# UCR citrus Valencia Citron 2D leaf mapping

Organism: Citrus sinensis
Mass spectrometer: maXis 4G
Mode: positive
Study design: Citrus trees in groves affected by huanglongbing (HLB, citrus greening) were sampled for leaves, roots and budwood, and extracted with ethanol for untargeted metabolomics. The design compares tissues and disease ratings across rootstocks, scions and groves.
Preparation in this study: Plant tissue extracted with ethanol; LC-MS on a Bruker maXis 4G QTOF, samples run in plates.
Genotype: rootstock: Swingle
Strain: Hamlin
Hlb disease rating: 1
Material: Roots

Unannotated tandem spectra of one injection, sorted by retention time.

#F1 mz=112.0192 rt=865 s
big peaks (over 50%):
88.005,97.009,98.008,106.014,107.014,109.019
mid-size peaks (15 to 50%):
110.016
small peaks (up to 15%):
88.997

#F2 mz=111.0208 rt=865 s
big peaks (over 50%):
97.010,106.013
mid-size peaks (15 to 50%):
78.999,87.987,88.005,89.005,96.977,99.988,109.019,111.019

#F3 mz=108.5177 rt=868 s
big peaks (over 50%):
98.951

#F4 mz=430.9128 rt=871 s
big peaks (over 50%):
226.951
mid-size peaks (15 to 50%):
158.965
small peaks (up to 15%):
90.975,184.891,222.965,294.942,359.983,362.914,363.799,429.288

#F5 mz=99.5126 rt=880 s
big peaks (over 50%):
97.010
mid-size peaks (15 to 50%):
88.004
small peaks (up to 15%):
80.989,87.014,89.003,92.948,95.952,96.979,97.123,98.007

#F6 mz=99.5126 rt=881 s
big peaks (over 50%):
97.009
mid-size peaks (15 to 50%):
87.004,88.005
small peaks (up to 15%):
74.937,78.999,89.001,92.947,96.009,97.071,98.008

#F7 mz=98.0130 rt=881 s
big peaks (over 50%):
88.005,96.009
mid-size peaks (15 to 50%):
78.000,87.003
small peaks (up to 15%):
74.938,74.952,89.951

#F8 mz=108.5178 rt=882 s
big peaks (over 50%):
87.004,96.009,98.015
small peaks (up to 15%):
86.006,86.982,91.005,97.008,100.016,104.035,107.017

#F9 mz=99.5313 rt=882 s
big peaks (over 50%):
97.010
mid-size peaks (15 to 50%):
88.004,96.009
small peaks (up to 15%):
78.999,87.004,88.022,88.999,98.008

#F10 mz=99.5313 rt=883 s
big peaks (over 50%):
87.004,88.004,96.011,97.009
mid-size peaks (15 to 50%):
89.001,97.028
small peaks (up to 15%):
79.016,88.023,90.947,98.007

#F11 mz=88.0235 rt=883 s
big peaks (over 50%):
78.002
mid-size peaks (15 to 50%):
86.006

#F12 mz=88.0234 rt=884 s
big peaks (over 50%):
86.007
mid-size peaks (15 to 50%):
77.997,85.007,86.119,88.025

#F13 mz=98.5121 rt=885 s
big peaks (over 50%):
87.004,96.010
mid-size peaks (15 to 50%):
95.012
small peaks (up to 15%):
77.999,79.017,86.005,88.004,89.024,90.946,97.008

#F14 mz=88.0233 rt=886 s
big peaks (over 50%):
77.998,86.005
mid-size peaks (15 to 50%):
88.026

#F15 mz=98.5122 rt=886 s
big peaks (over 50%):
87.004,96.009
small peaks (up to 15%):
77.997,86.008,87.111,88.006,90.946,93.039,95.015,97.003

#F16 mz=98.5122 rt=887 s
big peaks (over 50%):
87.003,96.010
small peaks (up to 15%):
77.999,82.930,86.009,87.043,87.063,90.947,95.011,95.966

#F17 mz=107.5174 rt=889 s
big peaks (over 50%):
86.005,95.011
mid-size peaks (15 to 50%):
87.002,88.002,96.011,97.006,104.035,105.956,106.010
small peaks (up to 15%):
97.949

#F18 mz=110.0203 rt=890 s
big peaks (over 50%):
87.004,96.009
mid-size peaks (15 to 50%):
99.013
small peaks (up to 15%):
77.998,88.004,95.014,97.011,98.015,105.015,110.020

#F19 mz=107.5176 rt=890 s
big peaks (over 50%):
86.005,87.005
mid-size peaks (15 to 50%):
77.000,95.009,95.031,97.936,98.013,104.015,105.027
small peaks (up to 15%):
99.944

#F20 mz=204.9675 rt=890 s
big peaks (over 50%):
172.024,192.040
mid-size peaks (15 to 50%):
128.950,131.976,139.990,171.044,175.042,181.029,181.950,182.049

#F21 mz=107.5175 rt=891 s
big peaks (over 50%):
86.009,95.012
mid-size peaks (15 to 50%):
87.007,88.961,94.013
small peaks (up to 15%):
97.009

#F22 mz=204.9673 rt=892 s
big peaks (over 50%):
192.038
mid-size peaks (15 to 50%):
128.950,160.017,161.039,172.028,183.035,185.060,204.966
small peaks (up to 15%):
114.971,180.950

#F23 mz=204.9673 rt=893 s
big peaks (over 50%):
192.039
mid-size peaks (15 to 50%):
160.017,172.028,181.032
small peaks (up to 15%):
131.974,169.021,183.034,193.035,194.984,204.968

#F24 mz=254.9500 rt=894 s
big peaks (over 50%):
213.925,231.933,254.948
mid-size peaks (15 to 50%):
151.923,186.934,203.937,212.976,234.948,236.942,248.927

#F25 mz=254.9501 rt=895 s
big peaks (over 50%):
213.923
mid-size peaks (15 to 50%):
89.061,169.927,179.934,184.970,185.927,201.063,231.931,236.943
small peaks (up to 15%):
252.896

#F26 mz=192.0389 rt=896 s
big peaks (over 50%):
160.018,192.038
mid-size peaks (15 to 50%):
123.967,128.865,152.038,153.031,168.043,168.994,171.963,172.020

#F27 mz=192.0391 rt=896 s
big peaks (over 50%):
160.019,172.030,192.041
mid-size peaks (15 to 50%):
106.992,113.926,147.006,169.007,181.037,185.060,188.926

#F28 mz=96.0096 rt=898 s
big peaks (over 50%):
87.005,96.010
small peaks (up to 15%):
81.924,86.008,86.923,88.013,88.117,92.042,94.068

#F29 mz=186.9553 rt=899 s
big peaks (over 50%):
118.941,128.951,163.938,181.949
mid-size peaks (15 to 50%):
114.973,119.953,135.944,136.952,145.931,146.962

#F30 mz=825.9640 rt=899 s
big peaks (over 50%):
825.966
mid-size peaks (15 to 50%):
469.918,581.929,693.941
small peaks (up to 15%):
175.045,245.901,315.905,708.265,724.616,770.203

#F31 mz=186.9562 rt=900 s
big peaks (over 50%):
163.940
mid-size peaks (15 to 50%):
90.946,105.936,117.978,118.941,135.943,136.954,145.931,161.971,181.952

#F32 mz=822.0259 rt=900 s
big peaks (over 50%):
353.954,357.909,378.892,445.976,561.922,693.943,695.946,716.319,774.327,822.015

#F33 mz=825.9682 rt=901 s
big peaks (over 50%):
825.977
mid-size peaks (15 to 50%):
447.918,559.959,581.954,679.127,746.272,759.343
small peaks (up to 15%):
247.927,436.923,684.611
